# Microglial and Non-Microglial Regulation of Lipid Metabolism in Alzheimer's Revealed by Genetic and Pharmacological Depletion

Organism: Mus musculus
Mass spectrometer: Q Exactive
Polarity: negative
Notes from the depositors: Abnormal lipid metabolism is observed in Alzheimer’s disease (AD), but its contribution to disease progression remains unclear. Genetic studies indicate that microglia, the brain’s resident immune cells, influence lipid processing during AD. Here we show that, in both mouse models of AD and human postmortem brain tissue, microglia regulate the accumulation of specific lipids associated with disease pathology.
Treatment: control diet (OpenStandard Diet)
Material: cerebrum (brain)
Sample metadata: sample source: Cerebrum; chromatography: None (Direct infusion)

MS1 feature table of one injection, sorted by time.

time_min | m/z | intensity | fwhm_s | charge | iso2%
2.45 | 824.935 | 1.9e4 | 5 | - | -
2.45 | 581.432 | 1.8e4 | 6 | - | -
2.45 | 724.447 | 1.8e4 | 4 | 2 | -
2.45 | 793.499 | 1.8e4 | 4 | - | -
2.45 | 848.634 | 1.7e4 | 3 | - | -
2.45 | 564.583 | 1.5e4 | 3 | - | -
2.45 | 791.933 | 1.5e4 | 4 | - | -
2.46 | 628.909 | 6.3e3 | 4 | - | -
2.47 | 764.521 | 4.8e4 | 5 | 1 | -
2.47 | 739.379 | 4.5e4 | 5 | - | -
2.47 | 560.452 | 4.2e4 | 4 | - | -
2.47 | 742.536 | 4.0e4 | 4 | - | -
2.47 | 724.985 | 3.9e4 | 5 | 2 | -
2.47 | 784.547 | 3.9e4 | 5 | 1 | -
2.47 | 736.438 | 3.6e4 | 5 | - | -
2.47 | 693.443 | 3.5e4 | 3 | - | -
2.47 | 660.446 | 3.1e4 | 5 | - | -
2.47 | 743.438 | 3.1e4 | 4 | - | -
2.47 | 830.590 | 2.7e4 | 5 | - | -
2.47 | 854.494 | 2.6e4 | 8 | - | -
2.47 | 909.422 | 2.4e4 | 5 | 2 | -
2.47 | 959.420 | 2.4e4 | 4 | - | -
2.47 | 832.605 | 2.2e4 | 5 | - | -
2.47 | 658.937 | 2.0e4 | 3 | - | -
2.47 | 770.950 | 1.8e4 | 6 | - | -
2.47 | 552.271 | 1.8e4 | 5 | - | -
2.47 | 630.958 | 1.7e4 | 6 | - | -
2.47 | 741.940 | 1.6e4 | 5 | - | -
2.47 | 900.923 | 1.5e4 | 5 | - | -
2.47 | 674.949 | 1.2e4 | 3 | - | -
2.47 | 683.468 | 1.2e4 | 5 | - | -
2.48 | 593.448 | 3.9e4 | 5 | - | -
2.48 | 680.954 | 2.8e4 | 5 | - | -
2.49 | 991.913 | 5.0e4 | 3 | - | -
2.49 | 876.933 | 4.7e4 | 5 | - | -
2.49 | 551.188 | 4.7e4 | 5 | - | -
2.49 | 610.449 | 4.0e4 | 2 | - | -
2.49 | 941.916 | 3.9e4 | 5 | - | -
2.49 | 760.985 | 3.8e4 | 5 | - | -
2.49 | 772.483 | 3.6e4 | 5 | - | -
2.49 | 857.466 | 2.9e4 | 5 | - | -
2.49 | 883.923 | 2.8e4 | 5 | - | -
2.49 | 918.831 | 2.8e4 | 4 | - | -
2.49 | 626.444 | 2.6e4 | 5 | - | -
2.49 | 608.951 | 2.6e4 | 8 | - | -
2.49 | 733.484 | 2.3e4 | 6 | - | -
2.49 | 826.513 | 2.3e4 | 2 | - | -
2.49 | 770.503 | 2.3e4 | 5 | - | -
2.49 | 990.920 | 2.0e4 | 5 | - | -
2.49 | 950.919 | 1.8e4 | 5 | - | -
2.49 | 774.935 | 1.8e4 | 5 | - | -
2.49 | 940.826 | 1.8e4 | 4 | - | -
2.49 | 996.970 | 1.7e4 | 2 | - | -
2.49 | 728.375 | 1.7e4 | 2 | - | -
2.49 | 802.513 | 1.6e4 | 2 | - | -
2.49 | 601.950 | 1.6e4 | 2 | - | -
2.49 | 723.514 | 1.6e4 | 4 | - | -
2.49 | 570.617 | 1.5e4 | 5 | - | -
2.49 | 594.238 | 1.4e4 | 2 | - | -
2.49 | 993.923 | 1.3e4 | 6 | - | -
2.53 | 572.614 | 1.0e4 | 6 | - | -
2.54 | 681.471 | 3.8e4 | 3 | - | -
2.54 | 658.380 | 3.3e4 | 3 | - | -
2.54 | 943.800 | 2.7e4 | 9 | - | -
2.54 | 890.928 | 2.6e4 | 3 | - | -
2.54 | 765.524 | 2.5e4 | 3 | - | -
2.54 | 802.513 | 2.0e4 | 3 | - | -
2.54 | 601.407 | 1.9e4 | 7 | - | -
2.54 | 783.930 | 1.9e4 | 8 | - | -
2.54 | 577.454 | 1.8e4 | 4 | - | -
2.54 | 797.546 | 1.7e4 | 3 | - | -
2.54 | 892.945 | 1.6e4 | 4 | - | -
2.54 | 759.433 | 1.6e4 | 6 | - | -
2.54 | 723.455 | 1.4e4 | 4 | - | -
2.54 | 724.447 | 1.4e4 | 3 | - | -
2.54 | 613.300 | 1.2e4 | 3 | - | -
2.54 | 924.927 | 1.2e4 | 2 | - | -
2.55 | 806.495 | 5.0e4 | 3 | - | -
2.55 | 975.918 | 5.0e4 | 3 | - | -
2.55 | 772.526 | 5.0e4 | 3 | - | -
2.55 | 887.607 | 4.9e4 | 3 | - | -
2.55 | 724.483 | 4.9e4 | 3 | 2 | -
2.55 | 960.932 | 4.7e4 | 3 | - | -
2.55 | 584.949 | 4.6e4 | 3 | - | -
2.55 | 842.588 | 4.6e4 | 3 | 1 | -
2.55 | 892.530 | 4.5e4 | 3 | 1 | -
2.55 | 788.972 | 4.5e4 | 3 | - | -
2.55 | 735.476 | 4.5e4 | 4 | 2 | -
2.55 | 727.000 | 4.4e4 | 7 | - | -
2.55 | 667.942 | 4.3e4 | 3 | - | -
2.55 | 593.234 | 4.2e4 | 3 | - | -
2.55 | 861.546 | 4.1e4 | 3 | - | -
2.55 | 710.371 | 4.1e4 | 3 | - | -
2.55 | 742.536 | 4.1e4 | 3 | - | -
2.55 | 723.476 | 4.0e4 | 3 | - | -
2.55 | 721.500 | 4.0e4 | 3 | - | -
2.55 | 809.934 | 3.9e4 | 3 | - | -
2.55 | 802.557 | 3.8e4 | 3 | 1 | -
2.55 | 580.961 | 3.7e4 | 3 | - | -
2.55 | 844.604 | 3.5e4 | 3 | - | -
2.55 | 826.431 | 3.5e4 | 8 | 2 | -
2.55 | 887.844 | 3.4e4 | 3 | - | -
2.55 | 770.526 | 3.3e4 | 3 | - | -
2.55 | 844.559 | 3.1e4 | 3 | - | -
2.55 | 876.428 | 3.1e4 | 4 | - | -
2.55 | 723.261 | 3.0e4 | 3 | - | -
2.55 | 664.346 | 2.9e4 | 3 | - | -
2.55 | 744.553 | 2.9e4 | 3 | - | -
2.55 | 859.427 | 2.8e4 | 7 | 2 | -
2.55 | 782.495 | 2.8e4 | 6 | - | -
2.55 | 575.442 | 2.8e4 | 3 | - | -
2.55 | 719.397 | 2.7e4 | 3 | - | -
2.55 | 795.441 | 2.7e4 | 3 | - | -
2.55 | 800.542 | 2.7e4 | 3 | - | -
2.55 | 805.576 | 2.7e4 | 3 | - | -
2.55 | 713.491 | 2.7e4 | 7 | - | -
2.55 | 758.531 | 2.7e4 | 7 | - | -
2.55 | 784.985 | 2.6e4 | 3 | - | -
2.55 | 576.446 | 2.5e4 | 3 | - | -
2.55 | 844.944 | 2.5e4 | 10 | - | -
2.55 | 976.420 | 2.3e4 | 3 | - | -
2.55 | 956.920 | 2.3e4 | 7 | - | -
2.55 | 785.550 | 2.1e4 | 3 | - | -
2.55 | 756.934 | 2.0e4 | 3 | - | -
2.55 | 990.921 | 1.9e4 | 7 | - | -
2.55 | 593.284 | 1.9e4 | 3 | - | -
2.55 | 557.380 | 1.8e4 | 5 | - | -
2.55 | 830.590 | 1.8e4 | 7 | - | -
2.55 | 740.382 | 1.7e4 | 8 | - | -
2.55 | 674.948 | 1.5e4 | 4 | - | -
2.55 | 720.857 | 1.5e4 | 7 | - | -
2.55 | 741.378 | 1.4e4 | 6 | - | -
2.55 | 575.955 | 1.4e4 | 4 | - | -
2.56 | 804.515 | 4.8e4 | 7 | - | -
2.56 | 821.543 | 4.1e4 | 2 | 1 | -
2.56 | 708.934 | 3.8e4 | 4 | - | -
2.56 | 634.335 | 2.9e4 | 4 | - | -
2.56 | 711.365 | 2.8e4 | 3 | - | -
2.56 | 632.327 | 2.0e4 | 7 | - | -
2.59 | 736.985 | 5.2e4 | 4 | - | -
2.59 | 816.529 | 5.0e4 | 6 | 1 | 67
2.59 | 739.379 | 4.2e4 | 5 | - | -
2.59 | 959.420 | 2.3e4 | 9 | - | -
2.59 | 740.940 | 1.7e4 | 5 | - | -
2.60 | 617.401 | 2.7e4 | 2 | - | -
2.61 | 844.639 | 4.6e4 | 5 | 1 | -
2.61 | 802.557 | 4.6e4 | 4 | - | -
2.61 | 760.985 | 4.6e4 | 8 | - | -
2.61 | 735.977 | 4.3e4 | 4 | - | -
2.61 | 727.506 | 4.3e4 | 7 | 2 | -
2.61 | 938.830 | 4.2e4 | 4 | - | -
2.61 | 772.484 | 4.1e4 | 4 | 2 | -
2.61 | 861.546 | 4.0e4 | 4 | 1 | -
2.61 | 624.951 | 3.9e4 | 6 | - | -
2.61 | 892.530 | 3.9e4 | 4 | - | -
2.61 | 807.548 | 3.9e4 | 4 | - | -
2.61 | 681.471 | 3.9e4 | 6 | - | -
2.61 | 856.927 | 3.7e4 | 6 | - | -
2.61 | 721.500 | 3.6e4 | 4 | - | -
2.61 | 778.573 | 3.6e4 | 7 | 1 | -
2.61 | 876.620 | 3.6e4 | 7 | - | -
2.61 | 658.380 | 3.6e4 | 4 | - | -
2.61 | 991.913 | 3.5e4 | 4 | - | -
2.61 | 650.401 | 3.5e4 | 7 | - | -
2.61 | 892.615 | 3.4e4 | 4 | - | -
2.61 | 725.993 | 3.4e4 | 8 | 2 | -
2.61 | 841.924 | 3.4e4 | 6 | - | -
2.61 | 700.525 | 3.3e4 | 4 | - | -
2.61 | 680.954 | 3.3e4 | 6 | - | -
2.61 | 833.550 | 3.2e4 | 4 | 1 | -
2.61 | 723.978 | 3.2e4 | 4 | - | -
2.61 | 739.506 | 3.2e4 | 4 | - | -
2.61 | 726.437 | 3.1e4 | 9 | 2 | -
2.61 | 760.945 | 3.1e4 | 8 | - | -
2.61 | 861.591 | 3.0e4 | 4 | - | -
2.61 | 678.402 | 3.0e4 | 7 | - | -
2.61 | 862.651 | 2.9e4 | 4 | 1 | -
2.61 | 700.497 | 2.8e4 | 4 | - | -
2.61 | 757.383 | 2.8e4 | 4 | - | -
2.61 | 909.422 | 2.7e4 | 6 | 2 | -
2.61 | 734.468 | 2.7e4 | 7 | - | -
2.61 | 719.397 | 2.6e4 | 4 | - | -
2.61 | 976.420 | 2.5e4 | 6 | - | -
2.61 | 770.504 | 2.5e4 | 9 | - | -
2.61 | 926.423 | 2.5e4 | 4 | - | -
2.61 | 765.565 | 2.5e4 | 5 | - | -
2.61 | 610.280 | 2.5e4 | 9 | - | -
2.61 | 574.313 | 2.5e4 | 6 | - | -
2.61 | 988.840 | 2.5e4 | 5 | - | -
2.61 | 841.498 | 2.5e4 | 4 | - | -
2.61 | 786.563 | 2.4e4 | 6 | - | -
2.61 | 841.530 | 2.4e4 | 4 | - | -
2.61 | 777.561 | 2.3e4 | 6 | - | -
2.61 | 720.469 | 2.2e4 | 4 | - | -
2.61 | 794.566 | 2.2e4 | 5 | - | -
2.61 | 855.498 | 2.1e4 | 4 | - | -
2.61 | 598.495 | 2.0e4 | 5 | - | -
2.61 | 603.249 | 2.0e4 | 6 | - | -
2.61 | 918.830 | 2.0e4 | 5 | - | -
2.61 | 645.432 | 2.0e4 | 5 | - | -
